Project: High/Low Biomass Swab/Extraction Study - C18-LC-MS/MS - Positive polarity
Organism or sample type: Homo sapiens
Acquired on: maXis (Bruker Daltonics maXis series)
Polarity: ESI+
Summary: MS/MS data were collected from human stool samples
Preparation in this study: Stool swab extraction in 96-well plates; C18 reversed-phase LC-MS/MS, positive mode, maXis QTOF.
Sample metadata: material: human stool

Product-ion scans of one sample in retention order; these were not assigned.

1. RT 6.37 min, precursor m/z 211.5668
209.116 [24] 209.058 [58] 200.061 [21] 197.015 [46] 180.009 [25] 179.001 [50] 177.161 [27] 175.008 [23] 171.043 [19] 163.073 [20] 160.990 [97] 150.068 [24] 149.060 [34] 135.115 [24] 125.986 [18] 112.993 [26] 112.052 [28] 106.034 [30] 105.034 [100] 93.067 [22] 87.042 [27] 79.048 [20]

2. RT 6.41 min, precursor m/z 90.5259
90.528 [80] 88.244 [33] 88.104 [9] 79.019 [100]

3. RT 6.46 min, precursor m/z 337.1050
337.105 [100] 335.214 [9] 333.216 [7] 326.194 [7] 317.190 [7] 307.674 [6] 305.206 [7] 304.217 [6] 303.677 [6] 297.054 [6] 292.215 [7] 253.082 [6] 214.058 [7] 193.136 [6] 182.125 [7] 181.171 [6] 163.075 [8] 149.133 [7] 121.105 [7] 95.084 [8] 95.071 [9] 84.044 [6]

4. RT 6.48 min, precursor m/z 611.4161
595.448 [8] 453.259 [10] 450.369 [8] 449.368 [38] 432.357 [21] 431.352 [100] 414.344 [10] 413.342 [27] 395.328 [10] 385.342 [13] 365.137 [22] 337.107 [20] 327.314 [7] 320.259 [8] 276.281 [8] 227.197 [10] 227.130 [8] 209.116 [8] 207.208 [10] 191.140 [13] 175.143 [10] 151.110 [11]

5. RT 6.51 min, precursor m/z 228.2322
228.233 [100] 226.127 [8] 209.150 [14] 207.140 [7] 204.141 [9] 195.107 [7] 186.186 [8] 186.107 [8] 185.078 [9] 177.094 [10] 167.945 [6] 163.022 [8] 161.000 [8] 149.059 [8] 119.085 [7] 119.051 [7] 107.089 [8] 105.032 [7] 102.092 [9] 101.965 [7] 100.072 [8] 95.091 [9]

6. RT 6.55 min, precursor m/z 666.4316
666.431 [43] 664.549 [3] 664.472 [10] 664.410 [8] 663.462 [16] 663.415 [6] 663.345 [3] 502.365 [3] 452.251 [3] 390.295 [4] 385.213 [2] 379.144 [5] 367.136 [2] 366.145 [2] 366.139 [4] 365.136 [5] 364.793 [2] 355.279 [2] 185.075 [9] 184.074 [100] 166.067 [3] 133.089 [4]

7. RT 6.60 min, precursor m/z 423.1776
423.178 [100] 407.332 [6] 385.178 [6] 324.322 [8] 320.218 [5] 315.278 [4] 302.140 [7] 301.143 [17] 300.191 [5] 296.195 [4] 263.133 [4] 248.795 [4] 239.148 [7] 221.138 [4] 213.016 [5] 198.093 [7] 177.166 [7] 177.119 [4] 133.087 [8] 123.118 [5] 108.083 [5] 99.120 [5]

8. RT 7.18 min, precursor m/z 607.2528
605.404 [13] 605.318 [10] 604.313 [8] 600.931 [7] 445.367 [7] 427.363 [7] 395.361 [5] 366.140 [8] 365.140 [9] 355.280 [6] 351.287 [7] 327.762 [6] 297.239 [9] 267.158 [11] 221.119 [14] 177.111 [8] 164.078 [19] 163.075 [100] 162.921 [7] 131.076 [5] 105.033 [12] 99.080 [6]

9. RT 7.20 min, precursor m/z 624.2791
621.447 [11] 621.428 [12] 621.391 [13] 591.416 [8] 587.453 [8] 556.726 [8] 546.400 [12] 545.402 [56] 463.386 [8] 446.365 [9] 435.320 [8] 427.365 [10] 395.366 [10] 387.151 [7] 369.134 [10] 338.108 [8] 221.113 [29] 220.893 [8] 217.121 [8] 164.075 [8] 163.076 [100] 105.034 [15]

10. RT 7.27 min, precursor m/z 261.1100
261.111 [100] 257.746 [7] 243.087 [6] 235.774 [7] 232.104 [6] 217.118 [2] 204.158 [1] 186.114 [4] 177.161 [8] 141.101 [7] 99.049 [11]

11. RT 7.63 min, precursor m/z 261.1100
261.109 [100] 257.941 [4] 244.073 [9] 234.186 [6] 216.119 [8] 208.065 [6] 207.134 [4] 197.106 [2] 192.003 [6] 190.014 [11] 186.118 [7] 167.109 [6] 167.039 [6] 162.005 [11] 147.112 [7] 136.039 [10] 77.109 [6]

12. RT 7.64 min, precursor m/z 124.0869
124.086 [100] 115.026 [2]

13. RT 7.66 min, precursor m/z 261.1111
261.112 [100] 259.252 [9] 253.243 [6] 245.224 [7] 243.186 [6] 228.234 [2] 227.163 [9] 225.183 [7] 203.811 [10] 197.056 [5] 186.113 [7] 185.108 [6] 184.100 [10] 179.186 [12] 174.131 [5] 170.059 [6] 163.063 [8] 151.114 [10] 108.021 [8] 107.056 [9] 101.059 [12] 88.108 [6]

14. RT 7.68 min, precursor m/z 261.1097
261.110 [100] 259.303 [6] 227.163 [7] 220.134 [6] 201.107 [8] 200.129 [6] 186.113 [9] 184.095 [12] 161.129 [12] 145.108 [5] 138.108 [12] 135.122 [8]

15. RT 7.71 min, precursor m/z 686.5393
686.539 [100] 684.434 [33] 683.431 [32] 670.527 [29] 669.503 [43] 666.350 [21] 650.412 [23] 603.455 [34] 603.277 [22] 441.240 [24] 377.262 [24] 375.283 [28] 372.224 [22] 365.132 [33] 291.213 [23] 244.141 [22] 211.245 [25] 203.145 [25] 191.076 [23] 188.095 [25] 133.087 [56] 97.103 [23]

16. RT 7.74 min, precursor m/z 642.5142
642.513 [100] 640.570 [27] 640.523 [22] 639.451 [25] 636.954 [18] 626.498 [30] 625.492 [22] 428.353 [18] 416.276 [18] 385.296 [48] 365.138 [26] 299.200 [18] 283.228 [20] 263.101 [21] 203.179 [18] 193.129 [23] 177.112 [32] 139.150 [20] 133.089 [27] 129.056 [18] 121.105 [24] 89.061 [35]

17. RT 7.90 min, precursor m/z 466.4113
464.334 [60] 450.389 [86] 449.382 [100] 446.379 [33] 410.297 [35] 407.326 [95] 391.346 [48] 318.200 [52] 255.214 [35] 242.275 [36] 239.146 [72] 209.125 [35] 175.150 [45] 173.134 [55] 171.088 [34] 168.105 [57] 159.116 [32] 151.101 [33] 137.135 [49] 133.085 [66] 98.064 [33] 95.084 [46]

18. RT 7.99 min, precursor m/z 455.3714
455.374 [100] 453.374 [20] 453.326 [15] 415.383 [9] 395.360 [10] 339.341 [10] 299.165 [10] 223.097 [9] 221.230 [9] 217.150 [14] 215.087 [9] 199.137 [8] 191.175 [10] 189.130 [14] 186.113 [10] 182.123 [9] 169.086 [11] 151.150 [12] 147.114 [9] 125.095 [15] 101.095 [10] 97.102 [15]

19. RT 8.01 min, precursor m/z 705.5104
705.512 [100] 703.488 [6] 703.448 [11] 684.489 [5] 540.472 [5] 497.345 [5] 479.333 [5] 425.338 [5] 411.204 [5] 388.238 [5] 367.137 [7] 366.138 [10] 365.200 [5] 365.138 [50] 343.153 [7] 337.104 [5] 294.224 [5] 291.254 [5] 275.106 [5] 261.107 [8] 179.095 [5] 166.098 [5]

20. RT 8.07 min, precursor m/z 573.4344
573.432 [100] 571.401 [6] 570.482 [6] 570.412 [4] 499.365 [4] 455.355 [9] 401.067 [4] 366.135 [4] 355.317 [4] 337.094 [7] 327.310 [4] 301.166 [4] 295.268 [4] 264.134 [4] 240.255 [5] 217.197 [5] 199.132 [4] 173.135 [4] 158.167 [4] 147.114 [4] 125.093 [4] 119.090 [4]

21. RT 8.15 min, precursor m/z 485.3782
485.382 [100] 483.373 [12] 482.355 [9] 482.312 [7] 459.331 [8] 438.364 [8] 337.121 [8] 331.205 [7] 294.302 [8] 290.267 [7] 261.141 [7] 243.176 [7] 209.112 [8] 173.155 [10] 171.103 [8] 168.113 [7] 123.080 [7] 121.092 [7] 118.096 [7] 117.037 [8] 109.069 [6] 97.066 [8]

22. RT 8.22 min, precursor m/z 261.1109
261.111 [100] 250.841 [10] 248.864 [10] 246.099 [10] 218.121 [8] 216.120 [7] 215.022 [6] 209.150 [9] 200.132 [7] 199.079 [7] 138.052 [11] 101.059 [12] 87.045 [11]

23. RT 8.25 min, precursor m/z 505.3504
505.349 [100] 503.407 [4] 503.356 [3] 503.323 [4] 502.352 [2] 483.380 [3] 481.372 [3] 469.409 [2] 467.356 [4] 464.361 [3] 463.348 [4] 304.127 [3] 230.148 [3] 225.117 [2] 217.141 [3] 204.109 [3] 199.131 [2] 181.051 [2] 144.078 [2] 117.072 [2] 110.053 [3] 95.049 [3]

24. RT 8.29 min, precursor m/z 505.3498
505.349 [100] 503.381 [6] 503.332 [8] 489.342 [6] 467.361 [7] 464.360 [6] 463.401 [6] 407.218 [7] 353.210 [6] 309.193 [6] 297.706 [6] 287.089 [7] 269.231 [6] 249.112 [7] 234.125 [6] 199.132 [15] 195.098 [10] 182.053 [7] 135.076 [6] 133.101 [6] 113.128 [7] 111.118 [6]

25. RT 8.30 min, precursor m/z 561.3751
561.375 [100] 559.416 [45] 559.403 [23] 558.413 [21] 531.829 [15] 490.206 [15] 459.331 [15] 427.353 [14] 381.779 [17] 329.236 [14] 305.141 [14] 251.122 [21] 249.105 [32] 233.107 [15] 219.170 [17] 177.116 [15] 163.088 [14] 143.073 [15] 137.136 [16] 124.117 [13] 124.099 [14] 90.058 [15]

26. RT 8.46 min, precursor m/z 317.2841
317.280 [100] 302.679 [45] 300.132 [47] 299.272 [46] 277.184 [55] 232.218 [39] 229.193 [41] 217.196 [44] 203.184 [54] 203.153 [43] 191.181 [46] 161.133 [86] 149.131 [39] 149.061 [69] 137.130 [47] 133.100 [38] 125.102 [47] 122.106 [56] 109.100 [38] 107.087 [40] 93.069 [45] 91.053 [43]

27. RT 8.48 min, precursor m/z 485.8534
483.379 [44] 483.323 [50] 481.256 [49] 478.336 [47] 477.332 [64] 466.852 [32] 413.832 [32] 409.367 [33] 353.195 [36] 351.706 [31] 351.197 [100] 345.274 [37] 341.343 [44] 298.162 [32] 276.145 [33] 241.140 [33] 166.093 [33] 155.100 [39] 133.085 [31] 101.061 [33] 89.057 [65] 82.992 [33]

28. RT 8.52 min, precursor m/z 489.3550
489.355 [100] 487.409 [4] 487.347 [7] 451.308 [3] 447.318 [5] 426.380 [3] 283.255 [3] 254.158 [3] 235.130 [13] 234.119 [6] 233.116 [40] 231.126 [4] 197.149 [6] 194.153 [4] 189.114 [4] 169.112 [3] 166.093 [4] 157.084 [3] 144.076 [4] 135.127 [4] 113.065 [4] 101.059 [3]

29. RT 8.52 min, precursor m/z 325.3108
309.155 [40] 238.128 [54] 237.226 [39] 221.230 [48] 213.178 [48] 211.240 [40] 187.150 [52] 185.157 [47] 183.214 [41] 171.135 [39] 167.142 [47] 155.181 [52] 152.149 [43] 151.153 [40] 143.104 [53] 141.172 [43] 136.085 [46] 129.123 [45] 124.119 [39] 119.083 [42] 97.100 [100] 85.100 [40]

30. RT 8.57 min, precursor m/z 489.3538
489.353 [100] 487.484 [11] 487.362 [21] 450.308 [9] 446.296 [9] 361.191 [13] 350.275 [8] 291.172 [11] 280.117 [8] 273.173 [9] 235.135 [15] 234.117 [14] 233.114 [66] 217.159 [9] 213.145 [18] 212.143 [9] 205.198 [9] 195.137 [8] 173.085 [9] 170.116 [9] 146.106 [9] 117.070 [10]

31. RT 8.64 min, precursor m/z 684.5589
684.565 [100] 682.958 [23] 682.470 [30] 667.532 [27] 667.481 [38] 664.621 [24] 574.418 [20] 443.742 [21] 384.227 [24] 383.215 [27] 376.197 [21] 366.200 [24] 303.157 [21] 267.155 [31] 247.201 [22] 242.145 [20] 227.198 [31] 217.144 [21] 139.075 [22] 125.097 [24] 123.080 [24] 101.061 [24]

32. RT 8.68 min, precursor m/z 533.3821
533.381 [100] 531.847 [4] 531.391 [7] 530.403 [3] 530.370 [3] 505.336 [2] 485.362 [3] 422.251 [3] 412.358 [2] 397.230 [2] 283.175 [3] 280.258 [2] 249.109 [2] 227.160 [3] 149.089 [2] 143.107 [4] 133.089 [4] 129.107 [3] 127.147 [2] 109.030 [3] 93.073 [3] 89.058 [2]

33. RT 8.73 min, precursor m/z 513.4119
513.412 [100] 511.481 [6] 511.390 [11] 510.362 [4] 493.455 [5] 481.393 [6] 308.162 [4] 281.172 [5] 267.264 [6] 255.157 [4] 233.077 [4] 210.138 [5] 209.118 [10] 175.140 [5] 173.159 [4] 161.151 [5] 157.081 [6] 137.096 [4] 107.058 [6] 99.076 [4] 99.045 [5] 79.055 [6]

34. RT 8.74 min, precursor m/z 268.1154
268.114 [100] 262.260 [18] 257.893 [16] 250.215 [16] 250.111 [15] 249.144 [16] 241.171 [16] 226.118 [14] 208.099 [21] 207.074 [14] 191.106 [16] 187.117 [21] 186.138 [22] 186.113 [96] 173.151 [16] 173.096 [24] 172.127 [21] 172.098 [67] 155.042 [20] 153.097 [24] 142.163 [16] 87.044 [19]

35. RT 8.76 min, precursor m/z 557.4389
557.435 [100] 555.417 [11] 539.389 [6] 538.489 [6] 521.440 [6] 513.467 [7] 389.345 [6] 356.255 [8] 308.222 [6] 237.134 [6] 231.199 [7] 183.098 [10] 177.148 [7] 175.143 [9] 173.154 [7] 155.106 [6] 153.092 [7] 115.111 [18] 101.099 [6] 100.074 [6] 95.050 [8] 81.035 [6]

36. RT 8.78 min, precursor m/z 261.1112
261.112 [100] 253.148 [7] 251.238 [6] 246.159 [11] 219.161 [10] 202.135 [10] 201.225 [7] 200.121 [6] 185.105 [7] 183.085 [7] 177.167 [8] 175.058 [6] 145.025 [9] 141.094 [7] 95.061 [5] 87.042 [6]

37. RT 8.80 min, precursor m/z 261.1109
261.113 [100] 253.117 [4] 235.088 [1] 202.208 [1] 192.892 [5] 192.023 [4] 186.115 [6] 186.072 [5] 177.106 [6] 176.136 [3] 172.054 [3] 135.819 [1] 109.096 [5] 105.080 [6]

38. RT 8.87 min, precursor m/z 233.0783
233.077 [100] 220.967 [23] 206.125 [9] 201.115 [7] 191.899 [14] 191.093 [19] 190.903 [18] 187.915 [19] 173.120 [11] 173.093 [14] 172.169 [4] 172.096 [63] 172.025 [15] 158.082 [16] 142.994 [19] 125.127 [16] 122.098 [12] 87.044 [41]

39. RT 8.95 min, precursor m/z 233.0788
233.078 [100] 231.075 [13] 217.062 [29] 216.146 [38] 216.111 [22] 214.143 [20] 211.920 [40] 205.127 [27] 193.115 [44] 192.105 [24] 190.105 [33] 177.092 [19] 176.080 [26] 175.116 [23] 173.104 [27] 172.098 [86] 161.000 [42] 132.919 [34] 87.064 [10] 87.046 [41] 86.089 [25]

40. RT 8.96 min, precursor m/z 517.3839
517.386 [100] 515.392 [11] 515.358 [5] 459.829 [3] 457.249 [3] 365.131 [3] 348.874 [3] 332.233 [4] 261.148 [5] 260.871 [3] 237.113 [4] 235.133 [6] 234.121 [7] 233.114 [56] 196.130 [4] 195.146 [4] 170.096 [4] 163.098 [3] 153.090 [3] 109.102 [3] 105.070 [3] 96.075 [4]

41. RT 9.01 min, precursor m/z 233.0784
233.079 [100] 231.126 [11] 231.090 [13] 218.097 [20] 199.219 [13] 198.104 [14] 191.095 [30] 190.113 [13] 185.898 [10] 178.099 [14] 175.082 [19] 174.102 [19] 173.960 [7] 172.096 [72] 168.967 [22] 168.074 [9] 165.113 [17] 158.082 [16] 136.057 [8] 135.175 [20] 87.044 [49] 86.056 [13]

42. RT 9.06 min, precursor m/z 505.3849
505.384 [100] 503.541 [13] 503.412 [12] 503.342 [12] 503.331 [11] 502.352 [12] 482.389 [13] 461.370 [12] 414.768 [11] 365.135 [11] 301.208 [21] 268.112 [12] 262.125 [14] 261.105 [18] 257.245 [10] 246.137 [14] 229.274 [14] 227.025 [11] 203.108 [11] 184.894 [11] 105.072 [14] 99.080 [16]

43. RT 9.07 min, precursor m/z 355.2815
355.283 [100] 353.355 [33] 353.274 [13] 353.223 [11] 353.182 [15] 351.166 [9] 338.345 [11] 336.297 [9] 315.981 [9] 273.229 [12] 259.201 [9] 249.253 [11] 241.239 [16] 218.926 [8] 216.922 [10] 191.109 [10] 181.067 [10] 171.819 [9] 165.146 [12] 158.082 [10] 133.084 [10] 87.040 [13]

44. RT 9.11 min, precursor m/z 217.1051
217.105 [100] 201.106 [9] 199.110 [10] 175.124 [9] 172.124 [7] 172.075 [9] 163.103 [19] 160.083 [8] 159.101 [6] 158.079 [19] 150.099 [10] 121.059 [8] 120.991 [12] 113.029 [2] 101.059 [16] 97.076 [6] 94.896 [10] 80.948 [13]

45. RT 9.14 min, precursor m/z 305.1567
305.158 [100] 303.261 [23] 303.144 [17] 288.165 [15] 287.119 [16] 276.146 [5] 266.145 [11] 265.137 [14] 264.147 [13] 261.893 [8] 251.188 [16] 219.053 [16] 212.245 [13] 201.191 [2] 190.141 [15] 162.910 [11] 96.917 [13] 82.944 [11]

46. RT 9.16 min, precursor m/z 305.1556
305.157 [100] 303.199 [15] 303.134 [15] 262.118 [12] 261.227 [17] 246.970 [4] 243.055 [15] 224.093 [9] 220.081 [17] 219.059 [12] 218.127 [13] 215.130 [13] 204.109 [10] 200.068 [15] 199.121 [11] 152.142 [10] 143.108 [18] 139.991 [10] 139.098 [11] 95.044 [15]

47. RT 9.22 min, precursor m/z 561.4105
561.411 [100] 559.892 [7] 559.657 [6] 559.387 [9] 553.924 [5] 553.433 [7] 523.339 [6] 490.197 [6] 435.393 [7] 379.215 [5] 364.072 [7] 282.275 [6] 249.040 [6] 220.152 [7] 218.917 [6] 181.201 [8] 176.014 [6] 173.148 [5] 134.089 [6] 101.087 [6] 90.973 [5] 89.058 [6]

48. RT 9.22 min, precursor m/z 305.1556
305.156 [100] 303.133 [28] 285.202 [12] 271.117 [14] 269.166 [4] 264.971 [11] 263.178 [9] 259.005 [9] 247.127 [6] 238.041 [10] 236.926 [11] 220.066 [14] 219.170 [10] 212.241 [4] 209.125 [15] 189.051 [13] 188.114 [14] 149.131 [14] 135.092 [13]

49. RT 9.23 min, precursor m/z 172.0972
172.095 [100] 113.109 [38] 110.003 [13] 87.046 [33] 86.061 [27]

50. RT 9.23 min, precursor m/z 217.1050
217.105 [100] 199.096 [4] 198.174 [12] 198.101 [8] 190.132 [11] 182.894 [17] 181.123 [18] 175.103 [20] 169.076 [17] 162.006 [22] 158.152 [14] 158.078 [27] 151.004 [17] 111.090 [15] 110.095 [9] 101.058 [17] 95.059 [16] 90.975 [11]

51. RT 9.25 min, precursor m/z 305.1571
305.156 [100] 303.145 [9] 287.162 [8] 278.009 [3] 277.147 [14] 257.133 [9] 220.063 [9] 218.088 [8] 217.077 [7] 195.213 [7] 134.997 [2] 127.168 [1] 125.035 [12] 107.965 [11] 81.057 [4]

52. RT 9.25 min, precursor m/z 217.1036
217.105 [100] 191.082 [22] 190.129 [19] 188.073 [21] 176.075 [17] 173.106 [21] 172.101 [20] 171.090 [21] 158.077 [20] 157.096 [21] 130.969 [19] 130.085 [17] 101.057 [23] 88.089 [27]

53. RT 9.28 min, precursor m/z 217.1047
217.105 [100] 210.946 [20] 198.163 [4] 192.991 [13] 190.135 [18] 182.080 [10] 177.079 [12] 174.113 [10] 160.096 [15] 158.078 [18] 148.989 [17] 145.070 [17] 134.070 [12] 131.124 [7] 128.988 [9] 125.082 [21] 101.057 [15] 95.088 [13] 90.975 [12] 90.058 [15] 80.951 [17]

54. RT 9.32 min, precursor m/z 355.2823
355.283 [100] 353.417 [22] 353.354 [39] 353.275 [12] 353.245 [18] 353.211 [16] 353.084 [12] 339.338 [20] 319.788 [13] 317.071 [12] 315.151 [18] 313.157 [15] 309.169 [12] 268.111 [11] 217.092 [17] 151.146 [14] 151.080 [22] 148.055 [14] 133.080 [13] 126.092 [20] 101.046 [18] 81.069 [14]

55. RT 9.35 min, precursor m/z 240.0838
235.091 [4] 223.124 [9] 204.067 [9] 195.080 [16] 186.224 [17] 180.116 [18] 179.975 [15] 173.078 [24] 172.845 [6] 172.827 [6] 172.098 [100] 167.091 [16] 167.050 [16] 165.128 [28] 165.105 [9] 163.075 [18] 158.092 [16] 158.075 [14] 142.166 [33] 123.045 [20] 114.124 [16] 87.043 [22]

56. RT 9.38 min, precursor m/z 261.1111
259.194 [33] 259.111 [52] 243.806 [42] 243.275 [59] 242.148 [84] 239.076 [64] 219.123 [53] 217.162 [66] 213.140 [52] 203.068 [91] 202.098 [80] 201.135 [83] 200.129 [64] 187.123 [83] 185.795 [69] 185.097 [100] 174.081 [83] 166.072 [50] 149.092 [72] 113.886 [27] 101.059 [98] 93.096 [70]

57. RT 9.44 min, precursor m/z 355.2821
355.284 [100] 353.352 [21] 353.235 [16] 353.193 [15] 338.265 [12] 315.190 [15] 301.367 [16] 299.093 [12] 293.260 [15] 283.173 [16] 282.285 [12] 230.133 [12] 227.217 [13] 216.937 [13] 184.897 [18] 172.090 [16] 165.116 [17] 162.008 [15] 158.958 [15] 129.106 [17] 125.069 [12] 85.107 [16]

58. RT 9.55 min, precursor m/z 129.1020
129.131 [26] 129.103 [100] 129.061 [17] 128.116 [14] 128.088 [20] 128.072 [22]

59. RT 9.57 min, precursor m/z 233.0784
233.076 [100] 218.092 [10] 215.122 [10] 214.120 [12] 192.115 [11] 191.121 [11] 190.906 [14] 190.105 [9] 183.904 [5] 177.787 [8] 174.106 [13] 172.095 [40] 158.077 [12] 153.115 [12] 152.110 [12] 150.104 [10] 123.052 [9] 106.945 [11]

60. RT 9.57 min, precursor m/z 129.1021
129.103 [100] 101.072 [14]

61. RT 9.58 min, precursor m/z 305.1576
305.158 [100] 303.199 [6] 303.148 [14] 303.103 [7] 302.303 [5] 294.050 [7] 289.276 [10] 238.917 [12] 238.078 [11] 224.108 [13] 223.160 [16] 222.883 [9] 219.086 [11] 207.123 [10] 194.142 [11] 169.094 [13] 160.078 [5] 148.988 [12] 129.099 [13] 96.923 [9]

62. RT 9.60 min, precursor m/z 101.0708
101.071 [100] 94.900 [28] 82.942 [19]

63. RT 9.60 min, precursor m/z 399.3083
399.308 [100] 397.383 [10] 397.314 [9] 397.235 [8] 387.175 [8] 383.331 [8] 374.284 [8] 351.345 [10] 338.101 [10] 329.254 [9] 327.154 [9] 290.258 [10] 261.103 [8] 254.092 [12] 228.084 [10] 227.982 [8] 222.919 [8] 174.790 [13] 172.092 [8] 157.094 [11] 107.969 [12] 95.088 [12]
